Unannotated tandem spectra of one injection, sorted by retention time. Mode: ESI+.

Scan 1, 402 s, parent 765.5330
m/e: 765.5300 763.4658 763.4890 763.5032 315.1856 157.0829 763.3476 375.2013 762.1766 344.2375 481.0341 451.2473 763.0674 530.3507
height: 100.0 2.1 1.5 1.3 1.0 1.0 0.9 0.9 0.9 0.8 0.7 0.7 0.7 0.7

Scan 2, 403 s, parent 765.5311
m/e: 765.5298 763.4637 763.5125 519.3214 352.2187 761.4789 289.0817 268.3339 261.1738 109.1057 125.1011 621.3679 339.1682 350.1803
height: 100.0 1.1 0.8 0.7 0.6 0.6 0.6 0.6 0.5 0.5 0.5 0.5 0.5 0.5

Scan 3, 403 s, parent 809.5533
m/e: 809.5574 184.0735 807.4773 137.0990 263.1313 529.3065 807.5223 805.5535 499.2572 385.2144 219.1445 125.0010 420.2596 123.1118
height: 100.0 17.2 9.9 7.6 7.6 6.8 6.8 6.7 6.5 6.4 5.9 5.7 5.7 5.5

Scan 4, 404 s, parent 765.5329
m/e: 765.5323 763.4901 763.4310 184.0778 457.2838 701.4763 439.3236 443.3632 165.0857 437.2068 631.4209 263.1454 607.3618 196.0977
height: 100.0 6.5 5.2 5.0 4.3 4.2 4.0 4.0 3.9 3.9 3.7 3.7 3.7 3.5

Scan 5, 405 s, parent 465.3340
m/e: 465.3324 161.1327 364.3091 93.0698 143.0845 151.0856 159.0007 105.0708 125.0038 377.7373 165.0576 309.2732 105.0520 254.0990
height: 100.0 13.4 13.2 12.6 12.2 12.2 11.0 10.7 10.7 10.5 10.3 10.1 9.9 9.9

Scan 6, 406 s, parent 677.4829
m/e: 677.4820 675.4433 674.4384 145.0970 353.2631 366.1503 365.1443 523.2289 127.1116 349.2720 323.2025 336.1849 411.3470 657.4799
height: 100.0 2.0 0.9 0.8 0.8 0.8 0.7 0.7 0.6 0.6 0.6 0.5 0.5 0.5

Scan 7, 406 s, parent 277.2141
m/e: 151.0639 150.0547 134.0628 166.0862 152.0621 97.8981 112.8722 127.0712 235.1714 149.0567 247.1207 167.0925 159.0788 149.0202
height: 100.0 77.3 46.1 34.0 16.2 13.2 13.2 11.1 10.2 10.0 8.6 8.4 8.1 7.0

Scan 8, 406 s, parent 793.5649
m/e: 793.5653 791.5056 789.4916 465.3376 201.1526 790.5233 249.1505 413.2810 319.2052 463.2665 184.0733 271.1212 483.2895 773.5491
height: 100.0 13.4 8.8 8.4 6.9 6.8 6.1 6.1 5.7 5.7 5.2 5.0 5.0 4.9

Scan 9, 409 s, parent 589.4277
m/e: 589.4266 411.3607 412.3630 157.0977 317.1678 411.4164 318.1718 587.3867 109.0997 107.0491 147.1161 429.3728 163.1149 133.0983
height: 100.0 17.9 3.5 1.9 1.8 1.4 1.3 1.2 1.2 0.9 0.9 0.9 0.9 0.8

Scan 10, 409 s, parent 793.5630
m/e: 793.5607 791.4944 465.3287 536.3488 437.3390 603.4038 790.5341 790.4872 102.9146 791.5454 414.2016 268.2433 193.1208 228.1250
height: 100.0 17.2 7.5 7.4 7.0 7.0 7.0 6.6 6.3 6.2 5.9 5.8 5.7 5.5

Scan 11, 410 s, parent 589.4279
m/e: 589.4268 411.3621 587.3885 412.3650 157.1033 317.1731 587.3515 149.1264 319.1897 163.1087 126.0217 115.0540 433.3498 513.2051
height: 100.0 4.3 2.2 2.0 1.7 1.7 1.5 1.1 1.0 0.9 0.9 0.8 0.8 0.8

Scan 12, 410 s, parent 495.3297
m/e: 495.3293 413.3253 414.3307 283.1727 493.3398 106.0365 305.1946 492.3570 293.2219 93.0677 180.1404 162.1071 175.0815 419.2881
height: 100.0 21.2 21.0 17.7 14.3 13.5 12.5 11.9 11.5 11.3 11.3 10.9 10.9 10.7

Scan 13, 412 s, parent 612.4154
m/e: 612.4122 609.3953 203.0518 317.1721 381.3410 610.3857 593.4131 267.0571 547.3724 381.2342 417.3499 587.4961 529.3284 53.9323
height: 100.0 9.9 9.0 6.5 5.8 5.7 4.4 4.3 4.3 4.2 4.0 3.7 3.5 3.3

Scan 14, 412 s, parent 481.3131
m/e: 481.3145 347.1417 345.2362 479.3190 321.2459 151.0761 136.0820 354.1269 249.1663 145.1042 204.0350 331.1580 397.3369 331.7988
height: 100.0 26.0 22.8 22.2 21.9 21.6 16.9 16.3 16.0 15.7 15.7 15.4 15.4 15.1

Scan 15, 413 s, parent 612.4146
m/e: 612.4160 609.3972 203.0533 610.3959 267.1611 387.2350 313.2714 389.2411 335.1772 447.2944 301.1881 575.4370 317.1685 135.1188
height: 100.0 5.7 4.6 2.9 2.9 2.5 2.4 2.3 2.3 2.2 2.2 2.2 2.0 1.9

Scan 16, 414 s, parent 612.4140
m/e: 612.4122 317.1730 577.4539 610.3937 582.8682 287.1999 318.1716 582.3624 609.3835 549.3353 502.2561 569.3821 147.1203 297.1867
height: 100.0 7.8 3.9 3.8 3.8 3.5 3.3 3.1 3.0 3.0 2.7 2.6 2.5 2.5

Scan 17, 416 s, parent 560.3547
m/e: 560.3538 261.1467 557.3804 245.1407 313.2750 501.3472 541.3607 287.2840 558.3801 471.8000 443.3092 371.2871 226.9499 194.1230
height: 100.0 29.2 18.9 17.0 15.6 15.4 14.3 13.0 12.6 12.0 11.8 11.6 11.2 11.0

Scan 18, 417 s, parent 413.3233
m/e: 413.3222 149.1292 408.2143 107.0588 217.1950 173.1401 215.1777 199.0772 107.0835 183.0750 393.2044 132.0936 355.2681 380.1720
height: 100.0 24.7 14.5 13.1 12.8 12.6 12.1 11.9 11.6 11.6 11.6 11.4 10.4 10.4

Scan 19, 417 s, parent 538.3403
m/e: 538.3417 536.3434 535.3450 536.3971 535.3776 221.1220 153.0553 245.1423 181.0840 493.3352 142.9132 463.1962 184.1042 295.2621
height: 100.0 26.0 15.9 14.9 10.7 8.6 8.3 7.9 7.8 7.8 7.5 7.3 7.1 7.1

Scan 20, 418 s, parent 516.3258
m/e: 516.3254 514.3501 473.3470 295.2444 513.3445 357.1438 434.0287 195.1016 213.0967 196.1000 293.2489 431.8564 297.1780 396.6931
height: 100.0 11.8 7.2 5.8 5.8 5.5 5.3 5.0 4.9 4.8 4.8 4.8 4.7 4.7

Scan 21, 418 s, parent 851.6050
m/e: 851.6058 849.6074 849.5504 848.5352 171.0997 238.9084 385.1151 184.0705 369.2909 124.0848 175.1110 209.2362 507.3184 242.8340
height: 100.0 8.4 7.3 5.1 5.0 5.0 4.4 4.3 3.9 3.9 3.9 3.9 3.8 3.7

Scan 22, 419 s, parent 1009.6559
m/e: 1009.6555 1007.6013 256.1374 531.3749 211.0956 475.3146 165.0980 1007.6633 346.9992 497.3419 450.2638 729.4805 201.1668 494.9059
height: 100.0 15.3 12.7 12.7 12.2 12.2 12.1 11.9 11.4 11.0 10.9 10.9 10.7 10.5

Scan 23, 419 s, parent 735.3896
m/e: 735.3935 733.4810 732.5107 616.4584 732.4767 439.2266 556.4628 391.2527 102.0550 423.3122 598.4413 219.0124 263.1318 359.1421
height: 100.0 41.3 23.1 19.3 19.1 18.6 17.3 15.7 13.7 13.7 13.5 13.2 13.2 13.2

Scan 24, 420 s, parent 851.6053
m/e: 851.6071 849.5601 133.0976 349.1848 367.2141 393.2711 227.1264 351.2216 672.4470 93.0677 505.3121 109.0609 454.0657 579.3863
height: 100.0 6.0 4.2 3.6 3.5 3.5 3.5 3.5 3.4 3.3 3.3 3.2 3.2 3.2

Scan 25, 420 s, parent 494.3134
m/e: 494.3124 491.3296 183.0626 492.3388 271.1400 337.2421 184.0986 195.9833 223.1401 119.0816 149.1315 381.3357 472.7150 425.7217
height: 100.0 16.6 9.4 8.7 8.5 8.1 7.4 7.3 7.3 7.1 7.1 7.1 7.1 7.0

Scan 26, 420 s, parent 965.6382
m/e: 965.6419 963.6393 505.3603 650.3993 183.1017 961.6431 623.4037 295.2268 237.1129 683.4405 963.6260 207.0905 251.1468 135.0074
height: 100.0 11.4 10.0 9.4 9.2 8.4 8.1 7.9 7.3 7.3 7.2 7.0 6.8 6.2

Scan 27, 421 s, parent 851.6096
m/e: 851.6034 171.1026 849.5477 522.3411 309.2753 793.5182 423.2991 207.1021 848.5465 205.1237 339.2049 166.0681 435.3441 637.4084
height: 100.0 11.3 11.2 8.8 6.9 6.8 6.2 6.1 6.0 5.8 5.8 5.7 5.7 5.7

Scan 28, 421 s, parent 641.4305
m/e: 641.4335 639.4258 638.4796 203.1832 233.0137 119.1012 211.0941 209.1216 361.2448 401.2082 631.3433 313.2049 219.1383 317.1771
height: 100.0 7.3 6.2 5.1 4.9 4.6 4.3 4.1 4.0 3.9 3.8 3.7 3.5 3.5

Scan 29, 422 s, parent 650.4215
m/e: 650.4204 647.4432 648.4432 211.0954 337.1021 647.9088 188.1058 487.2965 177.0951 455.3550 239.1148 291.2371 107.0879 316.1049
height: 100.0 23.2 19.8 12.0 12.0 10.8 8.8 8.6 8.5 8.1 8.0 8.0 7.8 7.8

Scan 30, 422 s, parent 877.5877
m/e: 877.5856 875.5549 595.3378 336.2138 875.5917 286.9909 860.5972 873.4682 64.0648 169.1189 313.1955 211.7903 649.4190 583.3095
height: 100.0 7.0 6.6 3.9 3.8 3.7 3.7 3.6 3.4 3.4 3.0 2.8 2.8 2.7

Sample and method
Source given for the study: Homo sapiens
Instrument: maXis
Study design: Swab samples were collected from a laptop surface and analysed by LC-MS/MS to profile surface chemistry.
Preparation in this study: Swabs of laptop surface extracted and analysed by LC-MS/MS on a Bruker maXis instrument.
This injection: setting: laptop surface; material: laptop surface swab
Project: laptop v3
Accession: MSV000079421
